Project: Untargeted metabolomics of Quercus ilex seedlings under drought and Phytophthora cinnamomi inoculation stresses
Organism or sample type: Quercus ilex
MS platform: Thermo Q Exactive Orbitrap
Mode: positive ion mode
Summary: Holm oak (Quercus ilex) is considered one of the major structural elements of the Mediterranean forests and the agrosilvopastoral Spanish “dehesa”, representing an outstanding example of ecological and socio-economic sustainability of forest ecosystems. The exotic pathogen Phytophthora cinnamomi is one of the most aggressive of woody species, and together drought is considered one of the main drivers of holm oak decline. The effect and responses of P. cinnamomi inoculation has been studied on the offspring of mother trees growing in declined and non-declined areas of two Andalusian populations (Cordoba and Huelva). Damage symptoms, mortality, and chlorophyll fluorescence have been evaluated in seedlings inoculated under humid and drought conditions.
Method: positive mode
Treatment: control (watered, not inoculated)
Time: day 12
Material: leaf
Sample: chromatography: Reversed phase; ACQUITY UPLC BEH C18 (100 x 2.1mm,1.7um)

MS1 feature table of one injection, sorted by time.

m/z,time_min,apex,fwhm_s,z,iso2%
245.085,5.87,2.5e6,4,-,-
593.164,5.87,2.5e6,3,-,-
469.247,5.87,1.4e6,4,-,-
437.123,5.87,1.3e6,3,-,-
379.174,5.87,1.1e6,4,1,-
471.183,5.89,9.8e6,3,1,-
163.133,5.89,5.3e6,4,-,-
249.112,5.89,5.0e6,3,-,-
432.164,5.89,3.2e6,3,-,-
406.243,5.89,3.2e6,4,-,-
173.132,5.89,2.7e6,4,-,-
145.086,5.89,2.2e6,4,-,-
492.207,5.89,1.8e6,3,-,-
238.141,5.89,1.6e6,3,-,-
253.177,5.89,1.1e6,3,-,-
525.230,5.89,1.1e6,2,-,-
216.159,5.90,6.3e6,3,-,-
325.128,5.90,3.3e6,5,1,-
449.107,5.90,2.5e6,4,-,-
114.091,5.90,2.4e6,4,-,-
449.201,5.90,2.4e6,4,-,-
466.227,5.90,2.3e6,4,-,-
177.163,5.90,2.1e6,4,-,-
231.195,5.90,2.1e6,3,-,-
195.174,5.90,1.5e6,3,-,-
591.261,5.92,9.8e6,5,1,6
569.279,5.92,6.8e6,3,1,-
302.690,5.92,6.2e6,3,2,-
583.453,5.92,6.1e6,3,1,-
611.484,5.92,4.6e6,4,1,-
586.306,5.92,3.0e6,3,-,-
294.708,5.92,2.7e6,3,-,-
331.175,5.92,2.1e6,8,1,-
304.117,5.92,1.8e6,4,-,-
396.309,5.92,1.3e6,3,-,-
653.110,5.93,2.3e6,3,-,-
209.114,5.93,2.2e6,4,-,-
461.856,5.93,1.9e6,3,2,-
474.232,5.93,1.7e6,3,-,-
539.269,5.93,1.5e6,4,-,-
479.188,5.94,4.5e6,4,1,-
561.251,5.94,4.5e6,4,1,-
219.101,5.94,3.9e6,5,-,-
462.175,5.94,2.6e6,2,-,-
627.240,5.96,4.9e6,4,1,-
350.217,5.96,4.7e6,5,1,-
275.091,5.96,3.9e6,4,1,-
207.101,5.96,1.6e6,4,-,-
523.178,5.96,1.5e6,3,-,-
815.311,5.96,1.4e6,3,-,-
391.174,5.96,1.2e6,5,-,-
239.125,5.96,1.1e6,3,-,-
299.149,5.97,5.5e6,3,-,-
485.199,5.97,4.6e6,5,1,-
401.287,5.97,3.7e6,4,-,-
165.075,5.97,2.8e6,5,-,-
547.214,5.97,2.6e6,7,1,-
408.222,5.97,2.5e6,3,-,-
379.305,5.97,1.7e6,4,-,-
407.169,5.97,1.2e6,7,-,-
399.271,5.98,4.6e6,4,1,-
451.157,5.98,4.1e6,4,1,-
95.085,5.98,2.4e6,4,-,-
425.201,5.98,2.4e6,3,-,-
508.214,5.98,2.2e6,4,-,-
442.227,5.98,2.0e6,3,-,-
593.219,5.98,1.6e6,3,-,-
193.119,5.98,1.6e6,3,-,-
531.240,5.98,1.6e6,4,-,-
93.070,5.98,1.6e6,4,-,-
427.157,5.98,1.5e6,4,-,-
407.190,5.98,1.4e6,3,-,-
293.101,5.98,1.3e6,3,-,-
357.188,5.98,1.2e6,3,-,-
486.232,5.98,1.2e6,4,-,-
359.279,5.98,1.2e6,3,-,-
177.163,6.00,6.7e6,4,1,-
107.085,6.00,6.5e6,5,-,-
397.219,6.00,5.0e6,3,1,-
195.174,6.00,4.6e6,4,-,-
347.148,6.00,4.5e6,3,1,-
345.133,6.00,4.3e6,3,-,-
135.080,6.00,4.1e6,6,1,-
375.143,6.00,3.7e6,3,-,-
595.214,6.00,3.7e6,3,1,-
501.230,6.00,3.0e6,4,1,-
392.264,6.00,2.6e6,3,-,-
175.148,6.00,2.4e6,7,1,-
327.159,6.00,1.9e6,7,-,-
496.274,6.00,9.9e5,3,-,-
417.211,6.01,6.3e6,5,1,-
416.263,6.01,4.5e6,3,1,-
149.132,6.01,4.4e6,4,-,-
337.209,6.01,1.7e6,3,-,-
173.132,6.01,1.7e6,4,-,-
163.148,6.01,1.6e6,4,-,-
315.227,6.01,1.4e6,3,-,-
274.237,6.01,1.1e6,4,-,-
313.132,6.01,1.0e6,6,-,-
435.222,6.02,8.5e6,4,1,-
227.164,6.02,6.5e6,4,-,-
163.060,6.02,5.0e6,12,-,-
476.212,6.02,4.5e6,3,-,-
227.127,6.02,4.0e6,3,-,-
249.146,6.02,3.8e6,4,-,-
403.157,6.02,3.3e6,3,-,-
237.088,6.02,3.2e6,4,2,-
345.169,6.02,2.9e6,5,1,-
221.117,6.02,2.7e6,3,-,-
343.153,6.02,2.4e6,3,-,-
181.071,6.02,2.3e6,11,-,-
335.133,6.02,2.0e6,7,-,-
459.183,6.02,1.8e6,4,-,-
535.214,6.02,1.6e6,4,-,-
385.163,6.02,1.6e6,4,-,-
475.178,6.02,1.5e6,6,-,-
177.091,6.02,1.4e6,5,-,-
189.037,6.02,1.4e6,11,-,-
255.159,6.02,1.4e6,3,-,-
249.109,6.02,1.4e6,3,-,-
441.174,6.02,1.3e6,4,-,-
168.102,6.02,1.3e6,3,-,-
503.209,6.02,1.2e6,7,-,-
480.279,6.02,1.2e6,4,-,-
429.211,6.02,1.1e6,4,-,-
171.149,6.04,5.3e6,3,-,-
340.259,6.04,4.7e6,4,2,-
205.083,6.04,3.6e6,5,-,-
511.178,6.04,3.5e6,3,-,-
287.054,6.04,3.0e6,4,-,-
473.162,6.04,2.9e6,3,-,-
471.089,6.04,2.9e6,4,-,-
165.091,6.04,2.7e6,4,-,-
195.086,6.04,2.3e6,12,-,-
433.170,6.04,1.2e6,3,-,-
325.128,6.05,8.8e6,4,1,-
131.049,6.05,8.8e6,4,-,-
377.159,6.05,7.9e6,4,1,-
211.096,6.05,3.9e6,5,1,-
523.217,6.05,3.5e6,4,-,-
471.183,6.05,3.4e6,5,1,34
810.605,6.05,3.4e6,2,-,-
167.070,6.05,3.1e6,5,-,-
495.243,6.05,3.1e6,4,-,-
487.196,6.05,2.4e6,3,-,-
505.206,6.05,1.7e6,3,-,-
307.117,6.05,1.6e6,4,-,-
103.054,6.05,1.6e6,4,-,-
607.235,6.05,1.6e6,4,-,-
449.201,6.05,1.5e6,4,-,-
615.134,6.05,1.3e6,4,-,-
199.096,6.05,1.2e6,3,-,-
461.162,6.05,1.1e6,3,-,-
558.254,6.06,7.2e6,4,1,-
512.269,6.06,1.8e6,3,-,-
359.148,6.06,1.8e6,6,-,-
547.235,6.06,1.3e6,4,-,-
561.194,6.06,1.3e6,4,-,-
503.247,6.06,1.2e6,6,-,-
534.196,6.06,1.1e6,3,-,-
481.204,6.06,1.0e6,3,-,-
211.169,6.08,9.1e6,4,1,-
371.167,6.08,2.1e6,4,-,-
433.206,6.08,2.0e6,7,1,-
331.174,6.08,1.7e6,5,-,-
575.173,6.08,1.5e6,3,-,-
397.185,6.08,1.4e6,6,-,-
545.256,6.08,1.4e6,4,-,-
229.179,6.08,9.9e5,3,-,-
539.269,6.09,6.6e6,4,1,-
427.193,6.09,5.7e6,4,1,-
556.295,6.09,4.5e6,4,1,-
471.219,6.09,3.5e6,6,-,-
289.112,6.09,2.0e6,4,-,-
415.195,6.09,1.8e6,7,1,-
455.188,6.09,1.4e6,7,-,-
521.162,6.09,1.4e6,5,-,-
543.240,6.09,1.2e6,3,-,-
501.099,6.10,6.8e6,4,1,-
317.065,6.10,5.1e6,4,1,-
411.198,6.10,4.4e6,5,-,-
225.148,6.10,3.7e6,7,1,-
489.230,6.10,3.6e6,4,1,-
413.157,6.10,3.4e6,3,-,-
499.180,6.10,1.6e6,4,-,-
498.230,6.10,1.2e6,3,-,-
417.154,6.10,1.2e6,7,-,-
531.110,6.10,1.1e6,3,-,-
347.076,6.10,1.1e6,3,-,-
579.203,6.12,5.7e6,3,1,-
383.146,6.12,5.1e6,3,1,-
441.209,6.12,3.9e6,4,-,-
509.128,6.12,3.1e6,3,-,-
473.199,6.12,2.8e6,4,-,-
417.282,6.12,2.6e6,7,1,-
501.230,6.12,1.7e6,5,-,-
419.097,6.12,1.5e6,3,-,-
453.172,6.12,1.2e6,4,-,-
353.159,6.12,1.1e6,5,-,-
249.112,6.13,3.9e6,4,-,-
